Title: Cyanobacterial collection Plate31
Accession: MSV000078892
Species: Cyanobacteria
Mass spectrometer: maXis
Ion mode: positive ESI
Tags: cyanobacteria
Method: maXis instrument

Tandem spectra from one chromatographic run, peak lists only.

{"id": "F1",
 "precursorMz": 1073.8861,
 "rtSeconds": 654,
 "ms2": {"63.0882": 0.047, "226.9563": 0.066, "288.8108": 0.050, "313.2358": 0.033, "326.9041": 0.033, "430.9239": 0.042, "446.4129": 0.033, "534.4161": 0.139, "535.4155": 0.034, "548.4290": 1.000, "549.4322": 0.289, "550.4373": 0.096, "560.4272": 0.071, "564.4033": 0.035, "712.4626": 0.033, "728.7839": 0.055, "908.3668": 0.034, "1071.7838": 0.046}}

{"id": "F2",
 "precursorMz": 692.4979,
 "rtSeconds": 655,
 "ms2": {"158.9596": 0.126, "161.1225": 0.133, "207.1311": 0.137, "318.2449": 1.000, "319.2492": 0.222, "395.2520": 0.121, "446.8007": 0.135, "491.1772": 0.121, "551.3493": 0.119, "568.3769": 0.119, "664.4499": 0.153, "673.4786": 0.148, "674.8893": 0.148, "688.5118": 0.162, "689.5154": 0.214, "689.7469": 0.142, "690.4791": 0.135, "690.5496": 0.281}}

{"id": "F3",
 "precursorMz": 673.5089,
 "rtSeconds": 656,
 "ms2": {"123.0892": 0.118, "184.8854": 0.111, "226.9558": 0.307, "233.8125": 0.092, "245.1225": 0.101, "266.1854": 0.104, "318.2394": 0.140, "336.2477": 0.132, "361.2420": 0.220, "362.2382": 0.159, "431.3240": 1.000, "432.3267": 0.229, "475.3208": 0.107, "508.5746": 0.094, "598.4155": 0.095, "657.6492": 0.095, "671.4999": 0.416, "673.5008": 0.764}}

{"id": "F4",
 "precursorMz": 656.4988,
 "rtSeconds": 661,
 "ms2": {"81.9812": 0.023, "146.1149": 0.058, "158.9601": 0.032, "176.9743": 0.025, "258.1443": 0.024, "296.2541": 0.051, "318.2374": 0.419, "319.2467": 0.097, "358.1331": 0.024, "361.2333": 1.000, "362.2384": 0.387, "363.2427": 0.046, "364.2454": 0.025, "447.3497": 0.025, "549.3342": 0.024, "558.5807": 0.024, "584.4358": 0.025, "654.4699": 0.057}}

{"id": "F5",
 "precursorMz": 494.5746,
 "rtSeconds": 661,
 "ms2": {"158.9639": 1.000, "211.1190": 0.478, "226.9508": 0.667, "242.8439": 0.419, "243.3063": 0.427, "254.2802": 0.367, "270.2781": 0.384, "270.3134": 0.615, "271.2730": 0.444, "271.3293": 0.402, "278.1279": 0.496, "361.3946": 0.427, "375.9224": 0.384, "410.2793": 0.393, "427.2884": 0.453, "439.2666": 0.393, "457.1858": 0.376, "489.4824": 0.367}}

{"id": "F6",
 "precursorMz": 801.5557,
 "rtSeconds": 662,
 "ms2": {"226.9445": 0.147, "430.9192": 0.155, "431.2829": 0.105, "498.9026": 0.118, "535.3339": 0.116, "634.4847": 0.101, "735.9787": 0.093, "737.4904": 0.099, "756.2172": 0.104, "764.5115": 0.114, "764.7587": 0.141, "765.5187": 0.125, "774.3137": 0.105, "790.0339": 0.137, "799.6369": 0.114, "799.8027": 0.118, "800.0391": 0.151, "801.5443": 1.000}}

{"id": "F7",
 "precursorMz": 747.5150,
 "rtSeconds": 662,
 "ms2": {"115.8479": 0.100, "157.1053": 0.100, "226.9479": 0.130, "336.2447": 0.139, "469.2850": 0.120, "470.2703": 0.099, "475.2874": 0.119, "519.2892": 0.109, "606.4179": 0.104, "709.3783": 0.351, "710.3831": 0.247, "711.3720": 0.181, "744.5282": 0.141, "744.5756": 0.157, "745.4179": 0.097, "745.5215": 1.000, "745.6504": 0.100, "747.5044": 0.920}}

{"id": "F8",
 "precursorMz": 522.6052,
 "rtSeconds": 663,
 "ms2": {"209.7740": 0.294, "227.0867": 0.331, "235.2077": 0.309, "237.0732": 0.323, "262.2734": 0.382, "270.3167": 0.669, "271.3233": 0.345, "292.2664": 0.323, "310.2752": 0.684, "312.1269": 0.301, "317.2000": 0.323, "329.0699": 0.316, "368.2491": 0.412, "388.0588": 0.353, "394.4005": 0.309, "457.3510": 0.375, "464.5160": 0.309, "520.5791": 1.000}}

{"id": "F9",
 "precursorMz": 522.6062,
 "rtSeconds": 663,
 "ms2": {"95.0909": 0.307, "179.1825": 0.386, "184.8835": 0.471, "199.0625": 0.314, "228.2348": 0.343, "239.0303": 0.307, "268.2973": 0.329, "270.3133": 0.522, "271.3278": 0.336, "274.8535": 0.329, "310.2394": 0.379, "310.2738": 0.314, "420.1322": 0.357, "456.1595": 0.322, "491.8617": 0.322, "517.6231": 0.314, "519.4994": 0.400, "520.5878": 1.000}}

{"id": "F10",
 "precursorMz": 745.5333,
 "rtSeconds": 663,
 "ms2": {"296.2649": 0.075, "318.2427": 0.088, "373.2477": 0.088, "416.8100": 0.073, "434.2823": 0.100, "469.2743": 0.112, "519.2880": 0.144, "548.4213": 0.088, "552.3785": 0.073, "625.4959": 0.091, "634.9459": 0.082, "709.3816": 0.112, "728.2437": 0.084, "736.2956": 0.091, "741.5085": 0.112, "742.5648": 0.167, "743.5623": 0.176, "745.5243": 1.000}}

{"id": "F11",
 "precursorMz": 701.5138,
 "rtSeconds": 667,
 "ms2": {"158.9652": 0.486, "226.9497": 0.652, "234.1411": 0.331, "263.1565": 0.423, "318.2477": 0.629, "319.2407": 0.366, "320.2474": 0.383, "336.2466": 1.000, "362.9290": 0.800, "408.2729": 0.337, "410.2851": 0.497, "430.9072": 0.549, "498.9102": 0.320, "505.3256": 0.474, "588.9235": 0.326, "597.3913": 0.326, "666.5287": 0.314, "699.5461": 0.652}}

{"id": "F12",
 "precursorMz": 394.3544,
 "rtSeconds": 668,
 "ms2": {"67.9005": 0.015, "134.0983": 0.129, "135.0996": 0.027, "146.9485": 0.022, "172.8801": 0.015, "211.1469": 0.014, "219.1423": 0.017, "250.1514": 0.015, "283.2117": 0.016, "322.2552": 0.023, "323.2558": 0.048, "324.2738": 0.015, "342.7242": 0.018, "352.8117": 0.015, "383.0516": 0.018, "392.1811": 0.018, "392.3953": 0.018, "394.3496": 1.000}}

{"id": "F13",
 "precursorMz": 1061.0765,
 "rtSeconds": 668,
 "ms2": {"208.0552": 0.055, "226.9531": 0.053, "264.2547": 0.057, "416.2424": 0.052, "534.4126": 1.000, "534.4876": 0.053, "535.4172": 0.551, "536.4135": 0.103, "548.4309": 0.403, "549.4424": 0.094, "550.4197": 0.059, "562.6003": 0.055, "563.4031": 0.056, "732.3060": 0.053, "763.4254": 0.053, "779.2779": 0.051, "827.3204": 0.060, "1041.3800": 0.054}}

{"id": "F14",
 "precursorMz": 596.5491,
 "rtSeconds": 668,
 "ms2": {"177.1692": 0.050, "186.8859": 0.059, "226.9544": 0.084, "242.8120": 0.060, "312.3329": 0.092, "316.2216": 0.136, "385.1501": 0.052, "441.2185": 0.130, "442.2265": 0.056, "497.2794": 1.000, "498.2855": 0.304, "498.5326": 0.052, "499.2968": 0.051, "553.3441": 0.112, "554.3424": 0.072, "593.4988": 0.052, "594.4462": 0.224, "594.5244": 0.079}}

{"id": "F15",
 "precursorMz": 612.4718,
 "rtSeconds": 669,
 "ms2": {"64.9191": 0.024, "131.9384": 0.023, "182.1136": 0.041, "195.1714": 0.026, "261.7996": 0.023, "317.2719": 0.407, "318.3027": 1.000, "319.3080": 0.252, "320.3142": 0.029, "336.3148": 0.055, "337.3219": 0.030, "412.3955": 0.049, "413.3937": 0.032, "500.4251": 0.027, "544.5714": 0.035, "569.5690": 0.023, "575.4744": 0.025, "597.5896": 0.024}}

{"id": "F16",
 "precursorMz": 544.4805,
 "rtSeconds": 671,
 "ms2": {"151.1647": 0.098, "164.1492": 0.100, "184.9673": 0.098, "251.2347": 0.143, "286.9555": 0.100, "305.6763": 0.125, "318.3588": 0.156, "332.3994": 1.000, "369.7349": 0.116, "387.7047": 0.143, "391.7839": 0.102, "399.4572": 0.118, "407.9804": 0.120, "526.6548": 0.102, "540.8616": 0.098, "541.6907": 0.116, "542.6606": 0.104, "542.7994": 0.100}}

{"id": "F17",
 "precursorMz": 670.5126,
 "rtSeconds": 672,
 "ms2": {"146.1788": 0.151, "159.0370": 0.202, "161.1839": 0.175, "306.6766": 0.154, "307.3428": 0.217, "318.3936": 1.000, "400.4475": 0.172, "402.4537": 0.151, "431.5233": 0.205, "447.4871": 0.448, "448.4928": 0.460, "476.4171": 0.154, "547.1135": 0.178, "556.7429": 0.175, "632.5734": 0.169, "639.5570": 0.169, "646.3259": 0.178, "668.8113": 0.288}}

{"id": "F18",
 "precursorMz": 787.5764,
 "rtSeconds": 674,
 "ms2": {"159.0402": 0.556, "227.0572": 0.820, "306.0606": 0.496, "433.4835": 0.624, "447.5121": 0.512, "472.5429": 0.594, "503.5639": 0.481, "535.5797": 0.730, "563.6265": 0.496, "597.6792": 0.519, "633.7182": 0.647, "736.8461": 0.534, "766.3644": 0.519, "775.9032": 0.602, "776.4138": 1.000, "784.9217": 0.662, "785.6510": 0.534, "785.9722": 0.752}}

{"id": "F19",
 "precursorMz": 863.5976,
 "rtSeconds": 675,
 "ms2": {"227.0574": 0.465, "318.3959": 0.310, "389.0342": 0.354, "415.4693": 0.288, "511.5920": 0.313, "548.6963": 0.306, "587.5207": 0.317, "827.1848": 0.303, "827.2354": 0.505, "827.4521": 0.609, "827.7138": 0.284, "849.2213": 0.347, "852.9857": 0.299, "860.7360": 0.277, "860.9696": 0.350, "861.8990": 0.284, "862.0277": 1.000, "862.0834": 0.406}}

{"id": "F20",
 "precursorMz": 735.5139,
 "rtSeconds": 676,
 "ms2": {"159.0403": 0.426, "159.1431": 0.220, "227.0604": 0.246, "319.0026": 0.224, "336.4131": 0.474, "402.9566": 0.224, "431.1205": 0.384, "438.6951": 0.235, "438.7248": 0.258, "467.4836": 0.634, "468.4820": 0.254, "509.5551": 1.000, "510.5468": 0.231, "567.1546": 0.216, "572.2743": 0.228, "670.8265": 0.340, "671.8292": 0.243, "733.8582": 0.638}}

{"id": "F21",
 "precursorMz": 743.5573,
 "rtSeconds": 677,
 "ms2": {"191.1563": 0.183, "207.2036": 0.171, "253.2604": 0.190, "318.3869": 0.370, "319.3974": 0.196, "491.5325": 1.000, "492.5413": 0.287, "495.6774": 0.211, "607.7000": 0.196, "669.7927": 0.180, "677.7725": 0.183, "678.6071": 0.165, "700.0298": 0.174, "728.8550": 0.174, "739.8529": 0.450, "740.3616": 0.300, "740.9012": 0.217, "741.9220": 0.321}}

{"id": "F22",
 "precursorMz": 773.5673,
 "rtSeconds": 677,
 "ms2": {"108.0368": 0.228, "115.1287": 0.356, "186.2207": 0.378, "227.0590": 1.000, "237.2631": 0.253, "257.9483": 0.232, "295.3381": 0.236, "331.3579": 0.270, "434.5127": 0.228, "505.5791": 0.283, "607.7116": 0.300, "642.2626": 0.228, "753.5698": 0.245, "770.8905": 0.288, "770.9683": 0.300, "771.8789": 0.288, "771.9261": 0.867, "772.0013": 0.382}}

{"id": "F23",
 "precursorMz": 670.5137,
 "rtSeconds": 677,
 "ms2": {"159.0398": 0.062, "182.0803": 0.025, "227.0627": 0.049, "318.3936": 1.000, "319.3982": 0.274, "361.4075": 0.085, "362.4136": 0.030, "375.4339": 0.114, "376.4341": 0.053, "431.5289": 0.054, "447.4866": 0.033, "448.4974": 0.027, "473.5749": 0.040, "506.6069": 0.030, "612.8318": 0.029, "628.8810": 0.025, "653.8221": 0.030, "668.7922": 0.033}}

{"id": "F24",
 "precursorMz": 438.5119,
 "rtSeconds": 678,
 "ms2": {"137.9190": 0.710, "150.1412": 0.742, "227.0641": 0.678, "261.3271": 0.645, "274.8923": 0.613, "281.3093": 0.597, "294.0511": 0.565, "335.7513": 0.661, "357.0189": 0.661, "360.0268": 0.822, "371.3452": 1.000, "374.4307": 0.565, "381.3964": 0.710, "382.8985": 0.871, "389.3646": 0.581, "391.3784": 0.661, "392.3832": 0.613, "417.1555": 0.613}}

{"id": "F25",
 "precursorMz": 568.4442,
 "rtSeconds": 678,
 "ms2": {"94.8724": 0.042, "157.1710": 0.044, "159.0425": 0.087, "179.1774": 0.038, "185.2204": 0.038, "203.1356": 0.038, "227.0539": 0.054, "286.3533": 0.038, "315.3347": 0.038, "318.3930": 1.000, "319.3938": 0.210, "363.0973": 0.107, "412.3594": 0.041, "431.1303": 0.055, "486.4384": 0.041, "498.9340": 0.039, "509.6223": 0.043, "565.7442": 0.074}}

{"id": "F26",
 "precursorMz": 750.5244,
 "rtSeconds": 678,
 "ms2": {"227.0533": 0.359, "290.1962": 0.267, "336.4132": 0.282, "380.9261": 0.286, "438.7147": 0.315, "536.8226": 0.301, "671.0033": 0.272, "684.8212": 0.325, "707.3838": 0.291, "709.7219": 0.752, "710.7281": 0.524, "711.7160": 0.388, "712.7335": 0.418, "722.6179": 0.330, "739.3616": 0.267, "747.8543": 0.432, "747.9086": 0.267, "748.9034": 1.000}}

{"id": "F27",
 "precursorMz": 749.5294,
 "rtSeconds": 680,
 "ms2": {"200.9687": 0.337, "227.0651": 0.326, "244.0652": 0.363, "312.3486": 0.310, "336.4113": 0.625, "451.5351": 0.299, "490.5890": 0.294, "494.1316": 0.299, "695.6284": 0.331, "707.0895": 0.321, "709.7225": 0.812, "710.7316": 0.700, "711.7161": 0.428, "731.4283": 0.310, "745.8983": 1.000, "746.9090": 0.652, "747.2037": 0.326, "747.8773": 0.636}}

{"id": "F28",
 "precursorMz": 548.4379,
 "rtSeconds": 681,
 "ms2": {"135.1162": 0.135, "263.2726": 0.132, "273.0178": 0.135, "310.3552": 0.162, "330.3278": 0.119, "332.3379": 1.000, "333.3406": 0.361, "350.3584": 0.168, "357.2341": 0.132, "460.4914": 0.840, "461.4886": 0.157, "477.5293": 0.119, "499.4769": 0.135, "521.6802": 0.119, "527.3740": 0.132, "545.5027": 0.218, "546.5255": 0.168, "546.5638": 0.231}}

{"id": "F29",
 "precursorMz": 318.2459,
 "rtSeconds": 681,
 "ms2": {"50.0093": 0.891, "164.1156": 1.000, "184.9294": 0.826, "245.8061": 0.826, "252.9379": 0.891, "289.2458": 0.934, "316.1078": 0.869}}

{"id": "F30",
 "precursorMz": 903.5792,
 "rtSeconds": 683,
 "ms2": {"227.0520": 0.129, "460.4237": 0.363, "461.4276": 0.155, "492.4669": 0.402, "493.4719": 0.156, "505.4437": 0.176, "519.4643": 0.519, "520.4732": 1.000, "521.4777": 0.331, "533.4856": 0.109, "548.5197": 0.204, "575.5149": 0.112, "593.5337": 0.178, "606.5485": 0.492, "607.5519": 0.167, "635.5640": 0.199, "885.9393": 0.089, "886.9482": 0.113}}

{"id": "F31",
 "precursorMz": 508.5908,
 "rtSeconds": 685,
 "ms2": {"116.0973": 0.860, "130.1214": 0.820, "159.0353": 0.860, "199.8420": 0.800, "227.0467": 0.800, "263.0448": 0.940, "282.0468": 0.920, "301.1308": 0.800, "318.1317": 0.880, "338.0252": 0.880, "349.0047": 0.800, "356.0236": 0.800, "423.2880": 1.000, "447.9817": 0.860, "449.0989": 0.900, "465.7448": 0.880, "466.6991": 0.980, "505.5380": 0.860}}

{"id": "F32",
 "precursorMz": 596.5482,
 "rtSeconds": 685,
 "ms2": {"136.1736": 0.256, "159.0353": 0.290, "174.2151": 0.295, "182.1625": 0.256, "197.2139": 0.273, "205.2359": 0.267, "227.0477": 0.693, "247.2061": 0.290, "289.3446": 0.307, "316.3589": 0.256, "317.2057": 0.256, "318.3788": 1.000, "420.4545": 0.261, "450.6611": 0.352, "492.7918": 0.312, "593.7673": 0.631, "594.6708": 0.301, "594.7241": 0.426}}

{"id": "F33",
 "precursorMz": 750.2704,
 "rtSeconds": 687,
 "ms2": {"256.0087": 0.491, "318.3585": 0.518, "336.3941": 0.509, "337.3947": 0.898, "353.9004": 0.491, "495.5035": 1.000, "509.8105": 0.482, "537.4915": 0.509, "543.1969": 0.482, "608.9510": 0.500, "695.3505": 0.472, "709.6758": 0.990, "710.6863": 0.630, "711.6857": 0.898, "724.7600": 0.574, "724.9896": 0.482, "746.5776": 0.518, "747.8455": 0.907}}

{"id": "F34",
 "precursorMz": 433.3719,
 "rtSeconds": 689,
 "ms2": {"123.1224": 0.164, "138.1563": 0.178, "184.9383": 0.178, "208.1482": 0.144, "227.0030": 1.000, "228.0102": 0.137, "251.1720": 0.178, "252.9321": 0.295, "259.0336": 0.144, "310.3375": 0.147, "368.0967": 0.164, "373.3047": 0.144, "379.3087": 0.140, "390.4503": 0.432, "391.4625": 0.401, "393.4636": 0.137, "395.2898": 0.171, "430.3402": 0.151}}

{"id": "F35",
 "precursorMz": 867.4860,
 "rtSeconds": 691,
 "ms2": {"158.9597": 0.202, "226.9511": 0.277, "529.2186": 0.226, "533.2555": 0.248, "547.2261": 0.508, "548.2338": 0.462, "589.2374": 0.823, "590.2514": 0.207, "592.2693": 0.479, "593.2719": 0.882, "594.2692": 0.325, "607.2554": 1.000, "608.2572": 0.269, "852.5752": 0.411, "852.8080": 0.233, "863.5803": 0.546, "864.0826": 0.204, "864.3028": 0.245}}

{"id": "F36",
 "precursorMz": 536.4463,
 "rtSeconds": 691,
 "ms2": {"157.1019": 0.145, "159.1246": 0.127, "169.0984": 0.136, "185.1272": 0.161, "189.1668": 0.152, "197.1313": 0.127, "207.1237": 0.136, "211.1451": 0.195, "267.2075": 0.242, "318.2383": 0.225, "319.2465": 0.189, "324.2936": 0.119, "346.2639": 0.150, "444.3705": 0.563, "446.3617": 0.448, "516.4759": 0.152, "534.4114": 1.000, "534.5814": 0.113}}

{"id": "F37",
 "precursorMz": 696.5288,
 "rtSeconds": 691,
 "ms2": {"113.0691": 0.113, "231.1804": 0.115, "244.1702": 0.113, "278.2476": 0.132, "288.1643": 0.118, "293.0805": 0.113, "311.2866": 0.157, "314.2467": 0.115, "318.2365": 1.000, "319.2416": 0.262, "319.9418": 0.128, "402.2560": 0.120, "422.9001": 0.120, "447.2729": 0.227, "460.9684": 0.113, "686.4860": 0.134, "693.4598": 0.163, "694.5045": 0.146}}

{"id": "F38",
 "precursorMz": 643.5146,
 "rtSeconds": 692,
 "ms2": {"263.1609": 0.878, "264.1628": 0.422, "318.2372": 0.342, "319.2386": 0.189, "336.2487": 0.449, "346.2712": 0.439, "348.2511": 0.295, "372.2505": 1.000, "373.2538": 0.279, "390.2538": 0.174, "445.3401": 0.667, "526.4231": 0.647, "527.4217": 0.298, "544.4285": 0.632, "545.4269": 0.342, "570.4117": 0.310, "571.4144": 0.377, "625.4891": 0.175}}

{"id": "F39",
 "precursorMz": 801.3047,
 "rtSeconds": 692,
 "ms2": {"362.9262": 0.305, "441.2867": 0.248, "491.3190": 0.302, "529.3300": 0.240, "562.4409": 0.302, "694.1339": 0.286, "724.9219": 0.252, "750.5054": 0.233, "764.7422": 0.427, "765.5457": 0.309, "765.7667": 0.237, "778.0029": 0.260, "782.7965": 0.252, "787.0330": 0.279, "798.5387": 0.309, "798.6296": 0.271, "799.5312": 1.000, "799.6107": 0.477}}

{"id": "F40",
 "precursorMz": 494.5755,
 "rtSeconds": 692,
 "ms2": {"124.1105": 0.460, "158.9660": 0.469, "205.1864": 0.363, "226.2527": 0.452, "226.9521": 1.000, "232.0763": 0.381, "233.8107": 0.372, "242.2853": 0.416, "269.3195": 0.363, "270.3174": 0.389, "287.9642": 0.460, "362.3326": 0.398, "370.3127": 0.398, "394.4027": 0.363, "428.2361": 0.416, "434.0131": 0.442, "485.2413": 0.425, "492.5682": 0.381}}

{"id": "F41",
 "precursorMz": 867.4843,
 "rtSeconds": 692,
 "ms2": {"226.9518": 0.372, "324.2855": 0.262, "336.2457": 0.302, "533.2537": 0.375, "589.2418": 0.576, "590.2444": 0.619, "592.2626": 0.732, "593.2769": 1.000, "594.2820": 0.342, "607.2499": 0.540, "608.2485": 0.299, "837.7976": 0.357, "848.5574": 0.277, "852.0794": 0.293, "852.5797": 0.290, "863.3350": 0.384, "863.8322": 0.546, "864.1017": 0.369}}

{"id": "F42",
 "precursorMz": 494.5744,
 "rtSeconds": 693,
 "ms2": {"91.0301": 0.375, "149.0590": 0.278, "159.0033": 0.257, "182.0935": 0.292, "188.9113": 0.305, "193.0483": 0.271, "200.9936": 0.257, "227.0048": 1.000, "249.2353": 0.354, "264.1357": 0.257, "266.2588": 0.389, "291.9704": 0.298, "324.3818": 0.257, "416.4752": 0.778, "429.3917": 0.285, "486.6846": 0.292, "491.4032": 0.305, "491.8534": 0.278}}

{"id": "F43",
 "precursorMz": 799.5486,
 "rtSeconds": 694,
 "ms2": {"213.2179": 0.317, "227.0043": 0.317, "336.3299": 0.472, "373.9937": 0.548, "409.3361": 0.472, "431.0063": 0.392, "551.7408": 0.352, "562.5532": 0.362, "735.9427": 0.292, "737.6915": 0.332, "760.6889": 0.302, "764.6932": 1.000, "764.9417": 0.663, "765.2053": 0.503, "765.4501": 0.452, "796.2401": 0.292, "796.7607": 0.613, "797.7868": 0.477}}

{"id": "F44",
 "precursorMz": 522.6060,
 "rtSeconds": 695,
 "ms2": {"170.2003": 0.627, "184.9707": 0.573, "219.0276": 0.560, "284.1166": 0.613, "318.3846": 0.573, "328.2097": 0.533, "337.0062": 0.600, "354.1199": 0.613, "412.0510": 0.706, "454.4218": 0.586, "457.0616": 0.627, "489.4975": 0.533, "492.7798": 1.000, "502.7147": 0.533, "504.7878": 0.613, "512.7488": 0.586, "519.6097": 0.586, "520.8253": 0.853}}

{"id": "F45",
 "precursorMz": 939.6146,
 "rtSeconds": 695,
 "ms2": {"163.1918": 0.354, "227.0610": 0.669, "287.3470": 0.365, "409.4406": 0.360, "463.4712": 0.343, "489.5679": 0.337, "544.7015": 0.348, "548.6896": 0.348, "597.5909": 1.000, "598.5908": 0.815, "606.5224": 0.309, "615.5910": 0.837, "615.6107": 0.663, "615.6235": 0.680, "616.4014": 0.309, "657.6202": 0.371, "736.8606": 0.315, "938.0095": 0.371}}

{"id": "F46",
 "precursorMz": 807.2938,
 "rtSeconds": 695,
 "ms2": {"117.1447": 0.393, "146.1875": 0.460, "227.0585": 0.727, "288.3230": 0.433, "363.1068": 0.400, "400.6826": 0.393, "508.8346": 0.560, "740.1064": 0.400, "765.6413": 0.626, "790.4091": 0.874, "790.6597": 1.000, "790.8678": 0.480, "790.9230": 0.740, "791.1635": 0.700, "791.4092": 0.393, "803.9881": 0.520, "804.9374": 0.633, "804.9993": 0.427}}

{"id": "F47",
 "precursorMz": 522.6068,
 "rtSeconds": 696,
 "ms2": {"179.1853": 0.649, "183.1584": 0.493, "184.9344": 1.000, "191.2326": 0.493, "207.1865": 0.559, "320.9449": 0.883, "370.8526": 0.506, "373.4368": 0.519, "377.3589": 0.532, "423.7980": 0.559, "468.4919": 0.662, "478.5839": 0.532, "492.6856": 0.597, "504.5749": 0.532, "518.9475": 0.714, "519.6889": 0.506, "520.5221": 0.572, "520.7074": 0.779}}

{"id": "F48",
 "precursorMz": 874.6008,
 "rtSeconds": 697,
 "ms2": {"109.0981": 0.053, "244.2236": 0.047, "363.0201": 0.133, "431.0221": 0.076, "533.3828": 0.123, "534.3970": 0.086, "559.6473": 0.071, "592.4103": 0.360, "593.4204": 1.000, "594.4198": 0.297, "595.4369": 0.058, "827.5387": 0.052, "853.2907": 0.058, "870.7103": 0.114, "871.6958": 0.075, "871.7145": 0.123, "871.7843": 0.614, "872.7867": 0.521}}

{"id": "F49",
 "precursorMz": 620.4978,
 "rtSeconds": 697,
 "ms2": {"296.3338": 0.029, "308.3313": 0.020, "318.3177": 1.000, "319.3207": 0.157, "325.3130": 0.035, "326.3217": 0.020, "530.5462": 0.059, "603.6568": 0.038}}

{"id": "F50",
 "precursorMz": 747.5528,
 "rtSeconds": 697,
 "ms2": {"124.1155": 0.464, "227.0028": 0.359, "252.9427": 0.541, "291.9229": 0.348, "308.3352": 0.403, "370.3963": 0.348, "493.3924": 0.597, "495.4083": 0.685, "496.4187": 0.541, "709.5496": 0.690, "710.5640": 0.359, "743.7028": 0.420, "743.7526": 1.000, "744.7230": 0.381, "744.7817": 0.624, "745.6992": 0.624, "745.7382": 0.652, "745.7762": 0.442}}

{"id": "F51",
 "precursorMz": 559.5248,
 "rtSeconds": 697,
 "ms2": {"140.1012": 0.036, "239.2199": 0.040, "249.1692": 0.037, "302.9832": 0.041, "308.3737": 0.037, "344.3544": 0.036, "346.3545": 1.000, "346.8157": 0.036, "347.3582": 0.184, "357.2266": 0.039, "364.3771": 0.048, "474.5060": 0.596, "475.5140": 0.148, "476.5089": 0.055, "556.5804": 0.041, "556.6172": 0.068, "557.5716": 0.040, "557.6157": 0.063}}

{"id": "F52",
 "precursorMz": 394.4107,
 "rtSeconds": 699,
 "ms2": {"118.0700": 0.782, "134.1649": 1.000, "152.1361": 0.818, "190.1515": 0.691, "191.1190": 0.637, "217.0300": 0.673, "227.0709": 0.637, "227.2026": 0.727, "230.2373": 0.800, "305.2854": 0.782, "329.4080": 0.655, "333.7379": 0.691, "350.9596": 0.764, "357.3204": 0.564, "370.9880": 0.655, "379.0178": 0.746}}

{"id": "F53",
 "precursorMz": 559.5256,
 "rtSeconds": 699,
 "ms2": {"126.0169": 0.485, "153.1789": 0.358, "219.0320": 0.358, "239.2750": 1.000, "263.2782": 0.418, "277.3142": 0.343, "289.8409": 0.358, "300.6769": 0.418, "336.4162": 0.477, "355.0905": 0.336, "475.5283": 0.351, "491.6846": 0.463, "492.6867": 0.552, "518.2384": 0.373, "540.0710": 0.343, "556.7099": 0.373, "556.7590": 0.380, "557.7167": 0.343}}

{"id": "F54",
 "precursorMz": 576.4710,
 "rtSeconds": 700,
 "ms2": {"149.1745": 0.104, "159.1176": 0.102, "242.9922": 0.104, "263.1798": 0.102, "318.3134": 0.161, "336.3375": 0.102, "357.7935": 0.110, "360.3745": 1.000, "361.3801": 0.222, "371.2458": 0.153, "391.8344": 0.102, "488.5262": 0.717, "489.5225": 0.153, "573.5536": 0.124, "574.5231": 0.130, "574.5889": 0.204, "574.6095": 0.132, "574.6249": 0.169}}

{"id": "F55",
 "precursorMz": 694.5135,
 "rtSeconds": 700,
 "ms2": {"117.0957": 0.157, "122.1373": 0.151, "227.0099": 0.362, "249.2122": 0.163, "287.3318": 0.178, "296.3263": 0.181, "309.3331": 0.157, "318.3152": 1.000, "319.3175": 0.404, "399.3544": 0.237, "448.4598": 0.148, "450.0503": 0.157, "465.0194": 0.163, "606.5266": 0.154, "683.8525": 0.148, "690.7354": 0.145, "691.5970": 0.237, "692.6156": 0.211}}

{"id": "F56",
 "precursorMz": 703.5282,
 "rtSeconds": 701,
 "ms2": {"159.0014": 0.293, "208.1437": 0.383, "227.0050": 0.466, "228.0025": 0.185, "430.3591": 0.364, "431.0166": 1.000, "432.4321": 0.262, "444.4979": 0.185, "459.4640": 0.722, "460.4676": 0.225, "503.4796": 0.367, "517.0469": 0.198, "567.0213": 0.182, "632.5867": 0.216, "692.6408": 0.207, "699.6934": 0.364, "700.7001": 0.383, "701.6954": 0.469}}

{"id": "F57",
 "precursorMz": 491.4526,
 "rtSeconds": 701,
 "ms2": {"159.0045": 0.222, "164.7991": 0.233, "219.9244": 0.256, "227.0048": 0.239, "245.8614": 0.233, "269.0289": 0.228, "280.1869": 0.233, "318.3187": 0.267, "328.3904": 0.272, "367.8518": 0.233, "367.8900": 0.217, "407.3432": 0.233, "423.2143": 0.222, "428.2041": 0.300, "442.9759": 0.222, "451.5548": 0.250, "472.4659": 0.217, "489.5133": 1.000}}

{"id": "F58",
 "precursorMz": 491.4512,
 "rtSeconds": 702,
 "ms2": {"109.1069": 0.461, "208.2088": 0.539, "226.9478": 0.461, "243.2865": 0.528, "284.2959": 0.483, "307.2061": 0.494, "348.6682": 0.494, "353.2579": 0.584, "360.2044": 0.472, "379.0396": 0.506, "418.7240": 0.449, "434.1978": 0.494, "448.4666": 0.449, "485.7969": 0.461, "488.2643": 0.472, "488.4587": 0.539, "489.2851": 0.786, "489.3872": 1.000}}

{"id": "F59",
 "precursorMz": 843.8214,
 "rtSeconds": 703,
 "ms2": {"200.9468": 0.449, "336.2507": 0.415, "756.7184": 0.386, "767.5223": 0.403, "775.5239": 0.790, "776.5267": 0.500, "790.0276": 0.386, "790.2814": 0.455, "790.5435": 0.364, "812.5320": 0.364, "826.5563": 0.801, "826.8152": 0.642, "827.0596": 1.000, "827.2823": 0.767, "827.3183": 0.403, "827.5547": 0.489, "840.6454": 0.665, "841.8199": 0.466}}

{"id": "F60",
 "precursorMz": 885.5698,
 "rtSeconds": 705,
 "ms2": {"239.8257": 0.368, "494.5368": 0.411, "496.9861": 0.430, "504.3293": 0.362, "533.2465": 0.932, "592.2700": 0.393, "593.2712": 1.000, "594.2991": 0.478, "599.0519": 0.362, "609.2662": 0.454, "644.4975": 0.368, "768.1917": 0.423, "825.5186": 0.405, "840.5814": 0.374, "852.8295": 0.423, "883.5182": 0.411, "883.5790": 0.374, "883.6389": 0.528}}

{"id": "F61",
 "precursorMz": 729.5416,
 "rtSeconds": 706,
 "ms2": {"148.1084": 0.039, "252.9201": 0.048, "318.2999": 0.048, "336.3085": 0.048, "530.4927": 0.050, "683.9821": 0.043, "685.3815": 0.050, "685.5601": 1.000, "686.5645": 0.911, "687.5638": 0.423, "712.6619": 0.042, "713.8399": 0.044, "715.9974": 0.042, "725.6418": 0.063, "726.6561": 0.083, "726.7088": 0.079, "726.9556": 0.040, "727.6596": 0.083}}

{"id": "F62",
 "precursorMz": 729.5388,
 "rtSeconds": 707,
 "ms2": {"263.2187": 0.024, "336.3126": 0.034, "348.3145": 0.027, "359.0403": 0.026, "375.2286": 0.023, "621.5378": 0.030, "684.1644": 0.025, "685.5595": 1.000, "686.5622": 0.697, "687.5674": 0.182, "688.5739": 0.039, "715.1669": 0.031, "715.6035": 0.024, "725.6617": 0.055, "726.6592": 0.098, "726.7601": 0.026, "727.6519": 0.073, "727.7211": 0.035}}

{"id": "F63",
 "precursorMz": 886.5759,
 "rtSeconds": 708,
 "ms2": {"109.8936": 0.625, "226.9953": 0.779, "340.9560": 0.606, "494.6508": 0.856, "555.7858": 0.587, "609.3844": 0.731, "618.5146": 0.529, "679.8346": 0.587, "741.9635": 0.625, "749.3824": 0.519, "767.6363": 0.529, "827.2097": 1.000, "827.4386": 0.606, "867.5091": 0.587, "874.8525": 0.529, "883.8098": 0.817, "883.8736": 0.606, "884.7823": 0.702}}

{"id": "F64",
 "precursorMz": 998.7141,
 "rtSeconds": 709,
 "ms2": {"143.0860": 0.045, "333.1790": 0.048, "334.7980": 0.049, "336.2505": 1.000, "337.2526": 0.222, "338.2564": 0.066, "358.2416": 0.055, "362.9239": 0.049, "593.2755": 0.086, "604.3491": 0.061, "675.4379": 0.050, "685.4352": 0.113, "686.4365": 0.069, "687.5328": 0.051, "732.8314": 0.046, "994.6400": 0.052, "995.6519": 0.076, "996.6563": 0.051}}

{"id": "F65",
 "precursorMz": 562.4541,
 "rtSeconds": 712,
 "ms2": {"137.1637": 0.051, "170.1615": 0.054, "227.0052": 0.100, "239.2149": 0.107, "249.8843": 0.058, "346.3523": 1.000, "346.4051": 0.058, "347.3557": 0.176, "363.0065": 0.104, "364.3637": 0.071, "474.5021": 0.539, "475.5066": 0.138, "476.4882": 0.100, "491.5568": 0.087, "559.6507": 0.089, "559.6934": 0.142, "560.6043": 0.057, "560.6527": 0.117}}

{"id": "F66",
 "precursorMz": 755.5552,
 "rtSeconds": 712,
 "ms2": {"203.1961": 0.453, "336.3283": 1.000, "431.3842": 0.470, "448.0017": 0.590, "489.4306": 0.633, "582.5328": 0.521, "685.5897": 0.641, "686.5869": 0.573, "693.5923": 0.479, "711.5362": 0.462, "713.2723": 0.513, "739.6608": 0.462, "740.6627": 0.941, "742.0826": 0.684, "745.0786": 0.615, "751.6813": 0.735, "753.6790": 0.872, "753.7249": 0.479}}

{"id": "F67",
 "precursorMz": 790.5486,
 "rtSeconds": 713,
 "ms2": {"159.0379": 0.444, "227.0570": 1.000, "529.9439": 0.424, "563.6254": 0.417, "679.7911": 0.503, "716.2352": 0.437, "721.3136": 0.397, "727.5097": 0.417, "748.0616": 0.404, "754.6312": 0.431, "775.8828": 0.980, "776.1465": 0.974, "776.9016": 0.417, "787.1557": 0.927, "787.7180": 0.417, "787.9486": 0.484, "788.9181": 0.656, "788.9745": 0.854}}

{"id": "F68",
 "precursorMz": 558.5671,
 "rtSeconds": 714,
 "ms2": {"118.1378": 0.370, "217.0291": 0.378, "281.2563": 0.412, "308.1893": 0.437, "317.2361": 0.361, "323.0060": 0.353, "336.4166": 0.370, "346.2980": 0.386, "400.3411": 0.378, "474.5516": 0.445, "491.8839": 0.420, "492.6878": 0.622, "501.4309": 0.412, "535.2731": 0.454, "542.5330": 0.521, "555.6685": 0.361, "556.7281": 1.000, "557.0114": 0.395}}

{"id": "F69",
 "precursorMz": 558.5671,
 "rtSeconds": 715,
 "ms2": {"93.1155": 0.456, "221.2478": 0.392, "257.7590": 0.360, "283.3509": 0.416, "298.7751": 0.384, "312.2785": 0.496, "353.0852": 0.360, "393.3983": 0.400, "404.0431": 0.384, "491.6682": 0.440, "492.6967": 0.416, "493.3656": 0.360, "503.4716": 0.352, "540.7184": 0.384, "543.7454": 0.432, "555.9940": 0.344, "556.6831": 0.440, "556.7334": 1.000}}

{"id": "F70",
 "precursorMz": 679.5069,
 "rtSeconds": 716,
 "ms2": {"159.0401": 0.418, "205.2253": 0.467, "212.8376": 0.459, "255.3141": 0.426, "283.2947": 0.771, "301.3449": 0.500, "319.3902": 0.418, "480.5555": 0.558, "481.5616": 0.492, "482.5496": 0.894, "506.4970": 0.443, "550.6339": 0.459, "551.5936": 0.754, "590.7132": 0.541, "591.7228": 0.697, "591.8008": 0.418, "676.8631": 0.443, "677.7903": 1.000}}

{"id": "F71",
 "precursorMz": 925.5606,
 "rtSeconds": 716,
 "ms2": {"263.2416": 0.397, "459.5020": 0.320, "527.4509": 0.304, "539.4885": 0.304, "540.4988": 0.294, "593.5325": 0.320, "597.5358": 0.480, "626.5509": 0.330, "634.7961": 0.325, "642.8427": 0.299, "643.5789": 0.350, "683.6045": 1.000, "685.6168": 0.459, "922.0092": 0.464, "922.0809": 0.443, "922.4703": 0.309, "923.0206": 0.464, "924.0530": 0.541}}

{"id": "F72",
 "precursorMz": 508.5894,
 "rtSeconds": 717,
 "ms2": {"77.0989": 0.850, "111.0262": 0.717, "169.1496": 0.633, "258.0981": 0.633, "337.4109": 0.950, "363.0829": 0.800, "422.7948": 0.734, "431.1160": 0.633, "433.7778": 0.633, "443.2278": 0.667, "444.4398": 0.650, "448.2459": 0.817, "468.9845": 0.917, "471.3542": 0.667, "478.7693": 0.633, "505.6722": 0.667, "505.7483": 0.700, "506.7695": 1.000}}

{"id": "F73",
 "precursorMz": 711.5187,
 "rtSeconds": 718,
 "ms2": {"208.1959": 0.136, "318.3900": 0.176, "367.4124": 0.119, "423.4664": 0.136, "427.1571": 0.134, "544.6954": 0.126, "561.5048": 0.119, "563.1429": 0.119, "570.6810": 0.126, "625.1933": 0.134, "625.7554": 0.121, "626.7722": 0.128, "635.2380": 0.126, "643.8124": 1.000, "644.8132": 0.343, "675.3635": 0.119, "708.8452": 0.119, "709.8504": 0.180}}

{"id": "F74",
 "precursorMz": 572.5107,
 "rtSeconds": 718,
 "ms2": {"97.1089": 0.559, "135.0622": 0.559, "260.3064": 0.741, "262.2724": 0.559, "263.2637": 0.572, "317.3757": 0.611, "318.3880": 1.000, "333.3533": 0.624, "359.3676": 0.624, "367.1530": 0.676, "368.0919": 0.494, "437.2425": 0.507, "476.5461": 0.767, "499.6547": 0.715, "499.7494": 0.585, "530.5953": 0.598, "569.7559": 0.741, "570.8217": 0.533}}
